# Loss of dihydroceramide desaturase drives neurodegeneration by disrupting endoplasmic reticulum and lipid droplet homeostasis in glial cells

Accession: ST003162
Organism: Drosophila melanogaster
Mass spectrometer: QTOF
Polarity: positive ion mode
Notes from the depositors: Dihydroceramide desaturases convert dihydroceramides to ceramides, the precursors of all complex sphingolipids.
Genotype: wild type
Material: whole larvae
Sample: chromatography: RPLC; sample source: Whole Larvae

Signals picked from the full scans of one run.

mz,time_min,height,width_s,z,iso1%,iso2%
676.494,14.92,1.4e3,7,-,-,-
862.482,14.92,1.3e3,8,-,-,-
742.479,14.93,7.6e3,6,1,44,23
762.575,14.93,3.3e3,5,-,-,-
449.360,14.93,1.8e3,4,-,-,-
111.091,14.93,1.6e3,9,-,-,-
514.483,14.93,1.5e3,3,-,-,-
706.439,14.94,7.9e3,5,1,40,12
427.378,14.94,3.9e3,5,1,32,-
879.495,14.94,3.3e3,6,1,59,-
274.274,14.94,2.2e3,15,-,-,-
941.511,14.94,1.7e3,5,-,-,-
304.300,14.94,1.6e3,14,-,-,-
146.165,14.94,1.4e3,6,-,-,-
441.297,14.94,1.4e3,5,-,-,-
521.456,14.94,8.7e3,7,1,41,20
763.594,14.94,7.3e3,6,1,43,15
700.431,14.94,4.9e3,5,1,44,25
1323.942,14.94,3.4e3,5,1,76,37
153.139,14.94,2.4e3,16,-,-,-
1345.924,14.94,2.2e3,4,1,82,36
88.087,14.94,1.9e3,9,-,-,-
149.023,14.94,1.6e3,9,-,-,-
280.263,14.94,1.4e3,9,-,-,-
749.580,14.95,3.2e3,6,1,59,-
444.405,14.95,2.5e3,6,-,-,-
447.347,14.95,2.1e3,16,-,-,-
860.420,14.95,2.1e3,5,-,-,-
339.346,14.95,1.9e3,15,-,-,-
528.498,14.95,1.9e3,4,-,-,-
774.427,14.95,1.6e3,5,-,-,-
138.092,14.95,1.6e3,14,-,-,-
296.259,14.95,1.5e3,11,-,-,-
746.523,14.95,1.4e3,5,-,-,-
744.548,14.96,2.3e3,14,1,43,-
131.112,14.96,1.3e3,9,-,-,-
512.503,14.96,1.3e3,9,-,-,-
914.510,14.97,4.1e3,5,1,55,-
694.525,14.97,2.6e3,5,1,49,-
966.526,14.97,1.7e3,2,-,-,-
100.076,14.97,1.4e3,12,-,-,-
863.512,14.98,5.8e3,5,1,45,-
765.529,14.98,5.0e3,4,2,97,-
1109.269,14.98,1.6e3,2,2,114,-
1130.792,14.98,1.5e3,2,-,-,-
1461.988,14.98,1.4e3,3,1,113,-
1120.761,14.98,1.3e3,2,-,-,-
769.555,14.99,5.0e3,8,1,35,-
1440.003,14.99,4.1e3,4,1,95,42
1487.543,14.99,2.7e3,3,1,58,-
136.112,14.99,1.5e3,13,-,-,-
1418.021,14.99,6.5e3,4,1,83,39
954.499,14.99,4.2e3,10,1,53,-
1143.302,14.99,2.3e3,9,2,155,-
886.658,14.99,1.9e3,11,-,-,-
976.480,14.99,1.8e3,9,1,51,-
1498.549,14.99,1.4e3,2,2,110,-
700.490,15.00,1.8e3,22,-,-,-
1474.084,15.00,1.7e3,3,1,107,-
1508.064,15.00,1.7e3,10,1,103,-
840.506,15.01,1.9e3,9,-,-,-
1179.306,15.02,2.0e3,7,2,148,-
1585.062,15.02,1.7e3,5,-,-,-
1154.303,15.02,1.5e3,5,-,-,-
1190.303,15.02,1.3e3,4,2,135,-
465.394,15.03,9.0e3,7,1,37,-
1534.584,15.03,7.2e3,6,2,270,-
672.540,15.03,2.8e3,7,1,50,-
824.529,15.03,2.1e3,9,1,64,-
1521.575,15.03,1.7e3,6,-,-,-
1164.798,15.03,1.4e3,2,-,-,-
1185.793,15.03,1.4e3,5,2,125,-
1145.315,15.04,4.1e3,6,2,135,-
775.529,15.04,2.5e3,7,2,122,-
1591.074,15.04,1.8e3,6,1,124,-
1522.075,15.04,1.4e3,6,-,-,-
1523.084,15.04,7.4e3,6,2,201,-
1511.079,15.04,3.1e3,7,-,-,-
769.049,15.04,2.8e3,7,-,-,-
675.507,15.04,2.6e3,7,1,59,-
1511.578,15.04,2.4e3,8,-,-,-
1574.068,15.04,1.9e3,5,2,127,-
1585.564,15.04,1.6e3,3,-,-,-
1153.302,15.04,1.4e3,3,2,169,-
1613.058,15.04,1.4e3,4,1,116,-
1486.084,15.05,9.6e3,7,1,98,49
184.073,15.06,6.2e3,8,-,-,-
483.405,15.06,2.1e3,8,-,-,-
755.039,15.06,1.9e3,10,-,-,-
397.754,15.06,1.4e3,3,-,-,-
1510.075,15.07,2.2e3,8,2,149,-
1207.291,15.07,1.5e3,6,-,-,-
885.655,15.09,3.5e3,12,-,-,-
1517.068,15.09,1.9e3,4,-,-,-
876.504,15.09,1.7e3,10,-,-,-
782.495,15.10,9.0e3,6,1,52,14
1500.041,15.10,2.0e3,3,2,131,-
800.590,15.10,1.9e3,11,-,-,-
864.515,15.11,1.8e3,6,-,-,-
1489.551,15.11,1.7e3,2,2,125,-
1122.276,15.11,1.7e3,4,2,133,-
755.525,15.11,1.6e3,6,-,-,-
804.478,15.11,1.5e3,5,-,-,-
1477.042,15.11,1.4e3,3,1,99,-
285.242,15.12,1.7e3,3,-,-,-
721.502,15.13,8.2e3,6,1,45,15
1466.018,15.13,6.7e3,5,1,100,44
816.613,15.13,2.5e3,19,1,34,-
1447.998,15.13,1.4e3,4,1,92,55
822.622,15.14,2.2e3,6,1,52,-
1488.002,15.14,1.6e3,3,1,111,-
1408.982,15.14,1.5e3,4,1,88,51
743.483,15.14,9.2e3,6,1,51,14
1466.516,15.14,1.7e3,4,-,-,-
732.455,15.15,8.5e3,11,1,43,-
775.595,15.15,6.4e3,9,-,-,-
1397.956,15.15,6.3e3,5,1,80,35
1419.940,15.15,1.8e3,4,1,78,46
1431.973,15.15,1.6e3,4,1,88,-
726.447,15.17,8.2e3,9,1,41,19
509.420,15.17,6.9e3,6,1,33,8
886.436,15.17,2.3e3,11,1,43,-
209.191,15.17,1.9e3,4,-,-,-
568.493,15.17,1.6e3,6,1,35,-
726.503,15.19,3.8e3,12,1,44,-
610.541,15.19,8.1e3,7,1,42,12
610.573,15.19,7.4e3,15,-,-,-
1039.814,15.19,4.5e3,5,1,69,30
538.446,15.19,2.6e3,7,1,47,-
582.509,15.19,2.3e3,6,1,40,-
1549.029,15.19,1.5e3,7,1,89,54
530.455,15.19,1.4e3,6,-,-,-
543.402,15.20,2.2e3,7,1,39,-
85.910,15.20,1.4e3,46,-,-,-
962.669,15.21,2.6e3,6,1,61,22
596.524,15.21,2.2e3,8,-,-,-
774.528,15.21,1.7e3,6,-,-,-
611.577,15.23,3.3e3,14,1,22,-
899.501,15.23,2.6e3,6,1,51,-
489.433,15.23,1.9e3,5,-,-,-
773.519,15.23,1.3e3,7,-,-,-
864.542,15.23,1.3e3,3,-,-,-
776.595,15.23,4.6e3,10,1,45,-
905.511,15.24,4.4e3,7,1,52,19
453.394,15.24,2.3e3,6,1,39,-
640.587,15.24,2.0e3,17,1,49,-
760.031,15.24,1.7e3,4,-,-,-
488.431,15.25,4.8e3,6,-,-,-
521.380,15.25,3.1e3,19,1,38,-
966.526,15.25,1.9e3,13,1,56,-
520.435,15.25,1.5e3,7,1,44,-
537.356,15.25,1.5e3,7,-,-,-
509.360,15.26,2.2e3,5,1,35,-
770.568,15.26,2.2e3,6,1,45,-
138.092,15.26,1.9e3,46,-,-,-
800.443,15.26,1.6e3,11,-,-,-
747.558,15.27,2.0e3,6,-,-,-
97.075,15.28,1.9e3,15,-,-,-
836.495,15.28,1.6e3,11,-,-,-
123.087,15.28,1.5e3,20,-,-,-
863.514,15.29,3.8e3,5,-,-,-
1492.032,15.30,1.6e3,5,1,93,56
791.544,15.31,4.7e3,6,2,98,-
940.526,15.31,4.2e3,7,1,56,22
1470.050,15.31,2.2e3,5,1,91,44
992.540,15.31,1.9e3,6,1,53,-
912.673,15.31,1.6e3,7,-,-,-
889.527,15.32,5.4e3,6,1,57,20
862.512,15.32,4.2e3,5,-,-,-
1538.113,15.32,2.6e3,5,1,97,58
864.513,15.32,2.5e3,8,1,44,-
1182.324,15.32,1.6e3,4,2,132,-
793.559,15.33,2.5e3,7,2,97,-
902.518,15.33,1.5e3,8,1,85,-
980.514,15.33,3.4e3,7,1,51,21
1195.332,15.33,3.0e3,4,2,149,-
1586.111,15.33,2.1e3,5,1,120,58
1564.129,15.34,7.3e3,5,1,98,50
911.670,15.34,2.5e3,8,-,-,-
866.519,15.34,1.5e3,6,-,-,-
850.543,15.34,1.4e3,7,-,-,-
924.501,15.34,1.4e3,7,1,53,-
696.541,15.35,3.2e3,6,-,-,-
1002.495,15.35,2.1e3,6,-,-,-
83.085,15.36,1.4e3,5,-,-,-
599.389,15.38,4.4e3,6,1,38,-
636.592,15.38,3.9e3,24,-,-,-
582.509,15.38,3.5e3,6,1,43,-
570.455,15.38,3.4e3,7,1,41,-
97.065,15.38,1.9e3,4,-,-,-
616.378,15.38,1.4e3,4,-,-,-
887.648,15.38,1.4e3,6,1,48,-
191.180,15.39,2.7e3,6,-,-,-
830.491,15.39,2.6e3,6,1,44,-
304.300,15.39,2.2e3,45,-,-,-
593.374,15.39,1.4e3,7,-,-,-
209.190,15.40,4.5e3,7,-,-,-
301.237,15.40,2.0e3,6,-,-,-
791.481,15.40,1.9e3,6,1,43,-
577.398,15.40,1.3e3,6,-,-,-
676.491,15.41,4.2e3,9,-,-,-
596.525,15.41,3.4e3,7,1,43,-
848.637,15.41,1.9e3,6,1,53,-
538.446,15.42,3.5e3,6,1,37,-
425.363,15.42,3.3e3,34,-,-,-
543.402,15.42,2.8e3,6,-,-,-
355.284,15.42,1.7e3,29,-,-,-
677.494,15.43,1.9e3,9,1,47,-
1458.050,15.43,1.5e3,7,-,-,-
1496.064,15.44,4.5e3,6,1,93,46
339.345,15.44,2.7e3,29,-,-,-
803.612,15.44,2.0e3,9,-,-,-
747.560,15.45,8.6e3,11,-,-,-
1518.046,15.45,2.4e3,5,1,108,57
772.560,15.45,1.8e3,7,-,-,-
912.451,15.46,2.8e3,8,-,-,-
282.279,15.46,2.7e3,49,-,-,-
1459.054,15.46,1.5e3,7,1,53,-
1449.986,15.47,7.9e3,4,1,96,44
397.347,15.47,5.1e3,5,1,32,-
1471.970,15.47,3.0e3,5,1,117,47
1450.488,15.47,1.3e3,4,1,65,-
801.611,15.48,6.5e3,7,1,78,-
728.521,15.48,2.3e3,9,-,-,-
913.455,15.48,1.4e3,9,-,-,-
794.576,15.49,2.4e3,5,1,52,-
774.444,15.49,1.7e3,8,1,56,-
879.579,15.49,1.7e3,5,-,-,-
799.533,15.50,4.8e3,4,1,56,27
696.540,15.50,3.6e3,5,1,43,17
637.595,15.50,2.2e3,21,-,-,-
861.548,15.50,1.8e3,6,1,62,-
552.462,15.51,5.3e3,7,-,-,-
826.459,15.51,2.5e3,9,1,47,-
447.346,15.52,2.3e3,37,-,-,-
934.433,15.52,1.4e3,9,1,51,-
557.418,15.53,5.2e3,5,1,40,12
271.227,15.54,5.1e3,8,1,26,-
201.103,15.54,2.3e3,18,-,-,-
512.503,15.54,1.5e3,28,-,-,-
479.410,15.55,7.3e3,6,1,34,10
403.233,15.55,3.0e3,22,1,26,-
1027.814,15.56,6.8e3,7,1,63,27
274.274,15.56,3.6e3,31,-,-,-
97.065,15.56,3.0e3,6,-,-,-
296.259,15.56,2.5e3,28,-,-,-
625.590,15.56,1.8e3,27,-,-,-
577.397,15.56,1.7e3,7,-,-,-
360.363,15.56,1.4e3,31,-,-,-
535.377,15.57,5.7e3,8,1,33,-
368.425,15.57,2.0e3,44,-,-,-
149.023,15.57,1.9e3,19,-,-,-
121.101,15.57,1.8e3,9,-,-,-
497.420,15.57,1.6e3,6,-,-,-
623.444,15.57,1.5e3,6,-,-,-
795.514,15.58,7.9e3,7,1,52,22
419.316,15.58,6.4e3,34,1,32,10
773.533,15.58,5.7e3,6,1,52,-
553.461,15.58,3.6e3,10,1,44,17
667.375,15.58,2.0e3,9,1,45,-
488.394,15.58,1.7e3,18,-,-,-
109.101,15.58,1.5e3,7,-,-,-
93.070,15.58,1.4e3,6,-,-,-
681.494,15.58,5.7e3,7,1,44,-
209.190,15.58,4.9e3,6,1,22,-
88.087,15.58,3.8e3,18,-,-,-
568.492,15.58,3.0e3,8,1,50,29
817.496,15.58,2.9e3,5,1,40,-
616.378,15.58,2.4e3,8,1,50,-
280.264,15.58,1.9e3,21,-,-,-
95.085,15.58,1.9e3,9,-,-,-
598.538,15.58,1.7e3,8,-,-,-
567.473,15.58,1.7e3,7,-,-,-
81.070,15.58,1.6e3,6,-,-,-
129.103,15.58,1.5e3,19,-,-,-
730.350,15.58,1.4e3,6,-,-,-
599.389,15.59,9.9e3,7,1,40,10
582.509,15.59,5.5e3,7,1,44,15
191.180,15.59,4.2e3,5,1,15,-
570.455,15.59,3.6e3,7,1,46,-
641.504,15.59,1.7e3,7,-,-,-
1065.811,15.59,1.5e3,6,1,78,-
139.123,15.60,2.8e3,42,-,-,-
589.361,15.60,2.7e3,7,1,32,-
301.237,15.60,2.6e3,6,1,30,-
661.359,15.60,1.7e3,7,-,-,-
1060.855,15.60,1.3e3,5,1,73,35
575.409,15.61,3.4e3,9,1,43,-
729.346,15.61,3.0e3,7,-,-,-
391.285,15.61,2.1e3,18,-,-,-
160.181,15.61,1.7e3,11,-,-,-
142.159,15.61,1.5e3,24,-,-,-
596.525,15.62,5.7e3,8,1,41,-
85.051,15.62,3.0e3,20,-,-,-
593.372,15.62,2.4e3,7,-,-,-
651.351,15.62,2.1e3,6,1,27,-
111.091,15.62,1.9e3,29,-,-,-
198.953,15.62,1.6e3,16,-,-,-
113.081,15.62,2.4e3,19,-,-,-
97.074,15.62,2.4e3,30,-,-,-
118.123,15.62,2.0e3,21,-,-,-
136.112,15.62,1.7e3,50,-,-,-
104.107,15.62,1.6e3,19,-,-,-
101.115,15.63,1.6e3,27,-,-,-
698.492,15.64,4.8e3,6,1,58,-
155.129,15.64,2.2e3,30,-,-,-
57.070,15.64,1.9e3,26,-,-,-
90.119,15.64,1.4e3,18,-,-,-
768.574,15.66,3.5e3,6,1,53,-
686.182,15.66,2.3e3,5,-,-,-
490.338,15.66,1.4e3,23,-,-,-
506.420,15.66,1.4e3,23,-,-,-
662.608,15.66,1.4e3,19,-,-,-
239.225,15.67,3.7e3,12,-,-,-
441.298,15.67,2.0e3,15,-,-,-
220.935,15.67,1.6e3,20,-,-,-
687.183,15.67,2.1e3,4,1,59,-
504.353,15.67,2.0e3,21,-,-,-
425.215,15.67,1.5e3,13,-,-,-
225.209,15.68,1.9e3,11,-,-,-
110.009,15.68,1.5e3,15,-,-,-
320.256,15.68,1.4e3,20,-,-,-
318.241,15.69,1.3e3,19,-,-,-
146.165,15.70,2.8e3,18,-,-,-
744.495,15.70,2.1e3,4,1,42,-
764.578,15.70,1.8e3,9,1,43,-
317.241,15.71,2.6e3,11,-,-,-
241.222,15.71,1.4e3,12,-,-,-
860.537,15.71,1.3e3,5,1,42,-
808.522,15.72,3.1e3,4,1,44,29
573.392,15.72,2.0e3,6,-,-,-
85.075,15.72,1.4e3,23,-,-,-
93.037,15.72,1.5e3,19,-,-,-
720.541,15.73,3.2e3,8,-,-,-
828.627,15.73,1.9e3,8,1,49,-
557.418,15.74,5.1e3,6,1,38,-
841.642,15.74,3.9e3,7,1,55,19
778.477,15.74,2.9e3,7,1,65,-
552.464,15.74,2.4e3,5,-,-,-
599.503,15.74,2.2e3,6,-,-,-
938.467,15.74,1.8e3,7,-,-,-
167.154,15.74,1.4e3,19,-,-,-
153.139,15.75,3.2e3,42,-,-,-
852.475,15.75,2.8e3,6,1,37,-
827.626,15.75,2.2e3,6,-,-,-
1237.823,15.75,1.9e3,5,1,89,-
600.515,15.75,1.8e3,9,-,-,-
920.461,15.75,1.4e3,8,1,62,-
800.461,15.75,1.3e3,6,1,43,-
552.509,15.76,3.2e3,5,1,35,-
609.593,15.76,3.0e3,6,-,-,-
595.577,15.76,2.3e3,5,1,45,-
566.525,15.76,2.3e3,6,1,39,-
960.449,15.76,1.4e3,7,1,46,-
1210.812,15.77,8.6e3,5,1,83,33
1215.768,15.77,6.2e3,5,1,84,37
1231.741,15.77,4.2e3,5,1,75,36
598.540,15.77,4.1e3,5,1,47,-
497.421,15.77,2.3e3,6,-,-,-
1026.867,15.77,2.3e3,5,1,81,-
587.388,15.77,1.8e3,6,-,-,-
721.543,15.77,1.4e3,8,-,-,-
170.118,15.77,1.4e3,11,-,-,-
546.427,15.77,3.4e3,7,1,44,-
610.583,15.77,2.0e3,7,-,-,-
765.513,15.77,1.4e3,6,-,-,-
624.592,15.78,1.7e3,11,-,-,-
186.222,15.78,1.6e3,44,-,-,-
457.462,15.79,4.2e3,6,1,38,-
131.162,15.79,2.2e3,40,-,-,-
545.418,15.80,2.7e3,4,-,-,-
135.084,15.80,2.2e3,50,-,-,-
123.089,15.80,1.9e3,24,-,-,-
583.433,15.80,1.5e3,5,-,-,-
749.518,15.81,2.6e3,4,1,50,-
724.488,15.82,2.7e3,5,1,51,-
890.510,15.82,7.8e3,3,1,54,-
812.495,15.82,7.2e3,4,1,46,53
942.526,15.82,2.6e3,3,1,53,-
958.498,15.82,1.7e3,3,1,53,-
855.485,15.82,1.5e3,3,1,74,-
841.518,15.82,1.5e3,3,-,-,-
122.054,15.82,1.4e3,40,-,-,-
936.502,15.83,1.4e3,4,1,61,-
953.482,15.83,1.4e3,3,-,-,-
868.514,15.83,1.3e3,4,-,-,-
773.516,15.84,3.8e3,11,-,-,-
776.590,15.84,2.0e3,12,1,54,-
884.491,15.84,1.4e3,3,1,61,-
1124.293,15.84,1.4e3,3,2,115,-
861.655,15.85,3.9e3,11,-,-,-
1490.566,15.85,3.1e3,5,2,93,-
542.442,15.85,2.5e3,6,-,-,-
763.025,15.85,2.1e3,9,-,-,-
1501.559,15.85,1.9e3,4,2,118,-
812.027,15.85,1.3e3,3,-,-,-
756.041,15.86,5.7e3,5,-,-,-
1472.067,15.86,3.7e3,6,1,73,46
1149.791,15.86,2.7e3,9,-,-,-
1494.056,15.86,2.3e3,7,1,123,-
